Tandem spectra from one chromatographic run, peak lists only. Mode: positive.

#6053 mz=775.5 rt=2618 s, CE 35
757.3:999;613.6:828;739.4:721;721.5:575;703.7:179;697.3:168;758.5:168;461.3:134;679.4:110;497.3:109;614.6:99;335.3:99;405.5:98;443.4:85;595.7:72;740.9:66;666.6:65;655.5:64;317.5:61;369.4:57;685.4:57;521.5:56

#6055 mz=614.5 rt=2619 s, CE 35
595.5:999;521.4:404;596.5:298;503.4:275;539.5:241;335.2:167;522.6:160;540.5:128;337.4:109;489.4:103;323.4:102;504.5:101;529.5:91;557.7:79;543.5:75;517.5:73;241.4:70;297.4:63;571.4:60;491.5:56;515.5:55;437.5:55

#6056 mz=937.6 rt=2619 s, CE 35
757.2:999;883.8:511;659.3:403;746.5:369;721.6:367;683.2:327;405.1:322;314.7:288;542.4:271;417.5:257;875.6:252;353.8:228;609.5:223;719.7:222;914.2:221;341.2:220;435.5:209;917.8:176;265.1:173;577.6:169;543.6:156;614.4:147

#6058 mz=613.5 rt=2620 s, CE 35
595.5:999;521.5:418;596.5:326;539.6:232;503.4:211;335.4:149;522.5:139;337.2:132;489.4:112;543.5:102;461.5:84;540.4:82;577.5:80;333.4:73;504.5:69;571.9:68;529.5:67;557.6:64;501.5:62;531.1:59;361.3:55;351.2:53

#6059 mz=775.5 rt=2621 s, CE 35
613.5:999;757.4:660;739.6:333;721.4:296;405.3:130;697.5:120;703.5:117;371.3:117;335.4:114;740.4:101;679.5:95;479.3:75;369.4:75;696.9:68;595.5:58;540.1:57;623.5:54;585.4:51;377.6:48;709.7:47;701.7:46;601.4:45

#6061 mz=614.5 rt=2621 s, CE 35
595.5:999;596.5:462;521.5:440;539.5:257;522.5:217;503.5:211;337.4:177;557.4:144;489.3:127;335.5:124;333.5:121;540.5:117;543.4:104;515.4:81;504.4:75;517.4:74;341.5:74;529.4:73;297.3:65;259.3:65;531.6:63;577.6:58

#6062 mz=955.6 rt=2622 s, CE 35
613.5:999;614.5:258;595.5:150;335.3:58;757.4:52;596.6:39;521.5:31

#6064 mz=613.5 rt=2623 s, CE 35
595.5:999;521.5:384;596.6:235;539.4:223;503.6:213;489.4:135;522.6:132;529.5:118;517.5:108;335.5:95;540.6:92;337.5:77;355.5:75;333.3:74;461.3:72;415.6:59;327.2:57;557.6:57;339.3:51;504.6:51;259.4:49;437.4:47

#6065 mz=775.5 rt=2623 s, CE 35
613.5:999;757.4:952;739.5:490;721.5:374;703.5:283;614.6:225;405.3:146;461.2:132;697.4:129;335.5:122;497.3:111;387.3:110;351.5:106;443.2:98;635.6:94;738.6:93;545.5:91;503.5:89;444.7:86;663.4:80;655.4:75;679.6:74

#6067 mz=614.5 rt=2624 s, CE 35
595.5:999;521.5:466;596.6:385;539.5:234;503.4:209;522.6:131;557.5:127;529.6:116;577.6:113;335.4:112;337.4:105;517.6:103;543.6:89;597.7:81;241.4:77;489.5:74;333.1:73;327.3:68;203.4:60;491.4:58;401.5:56;531.6:55

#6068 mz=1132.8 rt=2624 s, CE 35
1101.5:999;1102.6:43;1043.5:34

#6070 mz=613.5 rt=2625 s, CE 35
595.5:999;521.5:424;596.5:322;539.5:243;503.5:238;337.4:143;522.6:134;335.3:126;489.3:111;543.4:108;517.4:82;333.3:75;557.5:75;504.5:74;577.6:71;355.5:67;529.5:67;540.6:58;475.4:57;341.4:56;241.3:56;261.2:54

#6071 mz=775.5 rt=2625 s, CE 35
613.6:999;757.3:711;739.5:442;721.5:227;405.3:205;703.6:172;697.3:141;758.3:116;281.1:95;614.6:93;497.4:89;679.7:82;611.3:81;740.6:74;662.5:56;655.7:53;461.6:50;593.6:46;637.6:46;664.5:43;577.5:41;627.0:40

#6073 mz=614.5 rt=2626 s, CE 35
595.5:999;521.5:394;596.5:341;539.5:249;503.5:178;337.4:132;489.5:126;522.5:124;543.6:117;335.3:116;529.5:92;557.5:77;517.6:76;333.3:72;490.5:68;504.5:63;597.6:62;577.6:61;475.5:60;540.4:57;531.4:56;339.4:55

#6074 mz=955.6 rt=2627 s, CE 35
613.5:999;614.7:326;595.5:157;757.4:94;335.3:84;596.5:55;521.6:50;337.5:37

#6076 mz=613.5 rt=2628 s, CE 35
595.5:999;521.5:389;596.6:304;539.6:250;503.4:179;522.6:130;489.4:123;337.4:107;335.4:95;529.4:85;333.4:76;543.4:73;557.6:72;540.6:71;504.5:68;313.5:67;577.5:62;261.3:56;309.3:52;437.4:49;475.5:47;517.5:47

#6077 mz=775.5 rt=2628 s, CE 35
757.4:999;613.5:983;739.4:492;721.7:291;405.2:214;335.3:190;703.7:181;461.3:143;697.5:133;423.5:116;611.4:114;679.5:97;503.1:93;479.5:86;758.6:83;281.1:80;369.2:70;303.4:68;675.5:65;563.7:63;685.8:61;583.2:59

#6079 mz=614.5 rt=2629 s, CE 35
595.5:999;521.4:384;596.5:354;539.4:249;503.5:215;522.5:119;335.4:101;337.4:100;517.6:97;489.5:92;540.4:89;543.5:89;577.5:64;504.5:63;557.6:62;491.5:60;475.5:56;333.5:55;529.5:53;241.2:53;355.1:51;199.2:50

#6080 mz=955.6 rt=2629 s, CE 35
613.5:999;614.5:285;595.5:161;757.4:67;335.2:55;596.5:51;503.5:32;758.4:30

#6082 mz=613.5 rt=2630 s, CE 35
595.5:999;521.5:412;503.4:264;596.5:260;539.5:187;335.3:122;522.6:122;489.5:96;531.5:88;557.6:87;543.5:79;577.6:73;529.5:72;337.3:66;397.4:65;241.2:60;504.5:60;540.5:59;475.6:59;431.4:55;461.4:54;187.1:52

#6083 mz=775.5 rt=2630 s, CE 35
757.4:999;613.5:796;739.4:555;721.6:376;697.6:188;758.5:157;281.2:136;461.3:129;679.4:115;479.5:110;655.5:108;405.4:98;333.4:85;722.7:84;429.1:84;611.7:80;387.3:78;335.4:75;441.2:73;614.6:67;595.1:65;573.6:63

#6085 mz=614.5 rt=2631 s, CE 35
595.5:999;521.5:408;596.5:365;539.5:260;503.4:221;335.4:139;337.4:127;522.5:117;489.5:102;540.4:99;557.6:95;333.3:86;597.6:82;577.5:81;504.4:75;543.5:69;475.5:69;477.4:65;525.5:62;383.4:59;517.5:54;529.4:54

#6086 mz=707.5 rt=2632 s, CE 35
595.5:999;596.5:183;317.3:34

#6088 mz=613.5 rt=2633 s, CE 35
595.5:999;521.5:455;596.5:336;539.5:300;503.4:261;337.4:159;335.3:153;489.4:137;522.5:132;333.3:92;529.5:87;540.4:81;557.6:73;399.3:73;517.5:72;475.4:66;398.3:63;504.5:63;515.4:59;577.4:57;241.1:57;559.5:56

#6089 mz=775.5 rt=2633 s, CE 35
757.4:999;613.5:924;739.5:569;721.5:415;697.4:293;614.6:232;405.2:191;479.5:160;703.7:142;497.4:140;756.5:91;335.5:88;593.3:81;281.1:75;623.4:72;502.9:70;267.2:70;505.6:65;740.5:64;369.4:63;715.0:62;611.5:62

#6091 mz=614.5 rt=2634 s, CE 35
595.5:999;596.6:441;521.5:351;539.5:214;503.5:174;337.5:144;522.6:107;577.7:96;540.5:88;489.5:83;335.2:81;543.4:81;529.5:79;333.4:75;504.6:73;517.5:70;597.7:68;557.4:68;475.4:58;315.2:54;525.3:48;309.4:47

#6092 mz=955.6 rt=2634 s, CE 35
613.5:999;614.6:303;595.5:158;335.3:67;757.3:61;596.5:55;539.6:52;337.4:31

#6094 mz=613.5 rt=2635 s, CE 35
595.5:999;521.5:344;596.6:284;539.5:255;503.5:233;522.5:164;337.3:128;335.3:128;489.4:119;529.5:105;543.5:103;577.6:88;504.5:84;451.4:83;557.6:74;297.3:72;333.3:63;540.5:62;515.6:61;475.3:57;559.6:55;517.6:53

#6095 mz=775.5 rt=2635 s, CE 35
613.6:999;757.1:844;739.5:543;721.5:249;655.4:225;758.5:216;281.2:176;613.0:173;405.4:167;697.5:159;703.6:133;614.7:129;663.8:129;679.4:122;341.1:121;355.0:111;503.5:106;335.5:101;337.7:91;623.7:86;387.5:80;722.4:76

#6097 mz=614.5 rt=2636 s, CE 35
595.5:999;521.6:372;596.5:329;503.6:240;539.5:197;489.5:109;522.6:96;335.3:91;504.6:89;597.6:88;543.6:88;540.5:82;577.6:75;337.4:73;531.5:62;295.4:60;529.4:56;517.5:56;515.6:56;259.3:55;397.4:55;261.2:55

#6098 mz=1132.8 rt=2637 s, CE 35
1101.4:999;1102.5:63;1043.5:55;665.4:33

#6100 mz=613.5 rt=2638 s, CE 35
595.6:999;521.5:381;596.5:341;539.6:247;503.4:225;489.4:185;335.5:136;337.4:132;522.5:125;543.4:88;515.6:86;577.5:82;333.3:80;540.5:74;491.6:65;355.5:64;557.6:63;501.5:62;339.2:61;241.3:59;369.4:58;323.3:57

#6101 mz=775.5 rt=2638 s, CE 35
757.5:999;613.6:861;739.5:799;697.3:383;721.5:383;756.6:240;703.7:213;281.3:155;335.5:143;405.4:136;722.5:131;614.6:113;301.2:106;656.3:100;443.3:99;502.9:99;661.4:93;377.5:91;531.2:88;479.4:85;679.7:84;247.3:79

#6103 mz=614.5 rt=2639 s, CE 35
595.5:999;521.5:407;596.5:359;539.5:222;503.6:211;489.5:172;335.2:155;522.5:134;543.5:110;337.4:108;475.6:86;333.3:86;517.6:80;529.5:78;577.5:75;597.7:63;477.1:62;515.6:61;347.3:59;540.6:57;461.4:57;317.3:54

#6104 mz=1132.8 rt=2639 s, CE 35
1101.4:999;1102.5:54;1043.5:44;1083.6:32

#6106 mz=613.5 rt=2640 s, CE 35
595.5:999;521.4:431;596.6:340;503.4:270;539.5:243;489.3:133;522.5:125;335.4:125;557.2:112;337.5:104;475.5:93;540.5:88;399.5:81;529.4:80;333.5:79;504.5:77;577.5:77;517.4:70;543.5:66;501.6:54;355.4:54;397.4:52

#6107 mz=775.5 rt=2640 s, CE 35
613.5:999;757.5:775;739.5:375;721.6:269;405.4:204;614.5:162;740.5:107;679.6:99;697.7:94;722.4:89;387.4:84;337.5:80;422.4:77;503.2:69;489.4:69;495.1:67;626.4:66;341.0:66;743.4:63;595.5:58;499.9:56;497.3:56

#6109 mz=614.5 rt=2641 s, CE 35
595.5:999;521.5:432;596.5:324;539.5:242;503.5:174;522.5:149;337.4:146;489.3:134;335.4:106;597.6:83;557.5:80;517.6:79;540.5:79;504.6:75;355.5:68;475.4:67;333.3:65;341.4:60;531.5:59;505.6:57;577.5:56;529.5:55

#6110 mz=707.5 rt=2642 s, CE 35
595.5:999;596.6:173

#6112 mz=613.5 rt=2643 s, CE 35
595.5:999;521.5:516;596.5:341;539.5:327;503.5:293;489.4:150;522.5:149;543.4:123;337.4:122;335.4:110;529.4:104;577.5:102;517.6:91;333.4:90;317.2:82;557.6:73;531.6:72;504.4:71;515.4:66;449.3:64;501.4:59;397.3:55

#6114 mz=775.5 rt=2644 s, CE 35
613.6:999;757.4:839;739.5:829;341.3:473;721.6:448;614.7:413;722.5:339;703.7:314;405.5:250;758.5:242;697.2:232;281.2:228;655.4:200;636.6:180;545.6:175;679.7:168;335.4:163;740.7:161;595.5:159;345.1:155;667.7:151;658.7:143

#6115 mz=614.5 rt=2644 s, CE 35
595.5:999;596.5:406;521.5:388;539.5:264;503.4:231;337.5:127;540.5:119;335.5:110;522.5:104;489.4:99;543.6:92;517.5:76;529.4:73;333.3:69;577.6:69;557.6:67;355.4:65;504.4:65;597.6:60;339.4:53;369.4:51;505.5:51

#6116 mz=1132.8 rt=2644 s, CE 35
1101.4:999;1102.5:34

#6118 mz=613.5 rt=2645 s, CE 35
595.5:999;521.5:408;596.5:312;503.4:289;539.5:239;522.5:153;335.4:144;337.4:143;489.4:100;333.2:94;261.4:91;359.2:87;529.3:79;504.5:75;540.6:74;517.5:69;241.3:69;461.5:69;557.4:68;259.3:68;577.6:65;491.6:63

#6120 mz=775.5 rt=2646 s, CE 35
757.5:999;613.8:634;721.5:498;405.3:330;739.6:293;497.6:289;503.3:274;461.5:273;679.5:232;738.9:225;281.2:221;429.1:191;443.2:189;697.1:176;758.7:150;569.5:125;479.5:112;453.4:111;380.0:95;740.5:93;649.8:93;531.3:88

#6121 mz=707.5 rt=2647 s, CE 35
595.5:999;596.5:272;317.4:47

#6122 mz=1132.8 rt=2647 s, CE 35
1101.5:999;1102.6:44;1043.3:38

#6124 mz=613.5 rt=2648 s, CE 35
595.5:999;521.4:413;596.6:280;539.4:264;503.5:194;337.3:139;522.6:131;335.4:124;540.4:112;333.3:111;489.5:81;529.5:77;504.5:74;449.4:60;309.2:59;299.3:58;383.3:55;475.6:53;559.5:51;543.6:51;577.6:51;450.2:50

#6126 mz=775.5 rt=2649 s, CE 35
757.4:999;739.5:584;613.6:449;758.3:262;428.9:200;614.6:192;756.6:156;354.8:137;721.5:123;625.7:109;519.4:108;281.1:99;479.4:93;405.6:89;703.9:88;679.7:86;629.4:83;632.5:79;740.5:79;461.2:70;633.4:69;335.6:68

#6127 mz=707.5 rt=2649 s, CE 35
595.5:999;596.5:220;317.3:40

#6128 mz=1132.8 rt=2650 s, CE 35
1101.4:999;1102.6:46

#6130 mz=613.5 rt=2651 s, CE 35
595.5:999;521.4:470;596.5:253;539.5:203;489.4:128;335.4:116;503.4:113;522.6:88;333.3:87;504.5:81;557.3:74;475.4:74;337.4:69;543.6:68;399.3:66;540.5:63;577.6:63;437.8:61;517.5:60;379.5:57;529.5:55;213.2:54

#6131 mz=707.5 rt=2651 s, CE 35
595.5:999;596.5:200;317.3:31

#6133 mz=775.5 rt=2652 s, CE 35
757.4:999;613.5:592;721.6:417;739.2:330;697.1:330;355.1:147;614.4:138;497.5:135;722.3:125;740.6:104;370.9:99;281.0:96;573.8:95;480.3:90;461.3:88;519.3:87;453.1:83;325.3:76;654.9:73;583.3:71;335.2:71;337.2:66

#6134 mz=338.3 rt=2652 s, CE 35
321.2:999;303.3:638;322.4:208;304.5:138;149.2:69;254.3:69;268.3:65;282.3:64;240.4:62;226.1:55;163.2:52;212.2:51;135.2:50;177.3:46;109.1:45;121.1:44;219.3:40;191.3:39;170.1:37;111.2:36;128.2:35;198.3:33

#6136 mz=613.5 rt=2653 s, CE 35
595.5:999;521.5:378;503.5:330;596.6:315;539.6:246;522.6:144;337.3:128;335.2:125;489.6:123;450.4:90;577.6:78;529.4:78;540.5:75;543.3:67;317.4:66;557.4:65;315.3:65;517.5:62;585.4:60;451.5:58;399.4:57;501.5:55

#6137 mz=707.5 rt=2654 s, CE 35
595.5:999;596.6:224;317.3:31

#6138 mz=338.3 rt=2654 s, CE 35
321.4:999;303.4:647;304.4:197;322.4:171;268.3:86;240.3:77;254.3:74;149.2:73;226.3:60;212.3:55;135.1:54;163.2:54;282.3:51;177.3:44;191.3:39;198.4:37;184.3:34;156.2:34;170.2:33;142.1:32;123.3:31;205.3:31

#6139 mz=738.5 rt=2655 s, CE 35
595.5:999;596.5:510;304.4:463;306.3:330;335.5:177;337.4:166;597.5:112;305.4:64;720.1:44;718.9:37

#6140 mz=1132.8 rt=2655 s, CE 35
1101.4:999;1102.5:65

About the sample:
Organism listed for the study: Solanum melongena
Acquired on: LTQ-FT (Thermo Fisher Scientific)
Run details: organism: Solanum melongena; cultivar: Senryounigou; tissue: peel of fruit
Dataset: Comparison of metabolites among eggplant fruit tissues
